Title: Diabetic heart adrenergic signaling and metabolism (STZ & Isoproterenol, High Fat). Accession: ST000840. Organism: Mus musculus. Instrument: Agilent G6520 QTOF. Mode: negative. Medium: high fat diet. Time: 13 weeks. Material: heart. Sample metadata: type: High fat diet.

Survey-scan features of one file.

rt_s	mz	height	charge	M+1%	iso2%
525	1083.575	1.5e3	-	-	-
525	999.581	8.3e2	-	-	-
526	1187.093	4.3e3	-	-	-
526	1189.091	2.4e3	-	-	-
526	252.008	1.3e3	-	-	-
526	914.508	1.1e3	-	-	-
527	1062.081	2.8e3	2	184	-
527	1128.079	1.8e3	-	-	-
527	628.035	1.7e3	-	-	-
528	220.053	9.5e2	-	-	-
529	502.029	3.7e3	-	-	-
529	1135.077	3.6e3	-	-	-
529	1137.075	2.3e3	-	-	-
529	1002.072	2.2e3	1	75	22
529	1073.074	1.3e3	-	-	-
529	711.913	8.8e2	-	-	-
531	647.024	2.9e3	-	-	-
532	273.987	9.4e2	-	-	-
533	1084.570	1.2e3	1	57	-
533	121.021	1.1e3	-	-	-
534	1149.067	1.5e3	1	85	-
534	1146.568	1.0e3	1	107	-
534	586.200	9.5e2	-	-	-
535	461.188	1.8e3	-	-	-
536	648.019	4.0e3	-	-	-
536	933.566	1.2e3	-	-	-
537	1168.048	4.6e3	1	39	48
537	913.504	1.8e3	-	-	-
538	397.002	1.3e3	-	-	-
538	525.005	1.3e3	-	-	-
539	397.997	1.6e3	-	-	-
540	363.059	1.6e3	-	-	-
540	142.040	1.0e3	-	-	-
540	148.035	9.7e2	-	-	-
540	136.882	9.3e2	-	-	-
541	860.504	3.0e3	1	38	-
541	524.010	2.0e3	-	-	-
542	833.490	3.6e3	-	-	-
542	1190.029	3.4e3	1	35	47
542	265.033	2.2e3	-	-	-
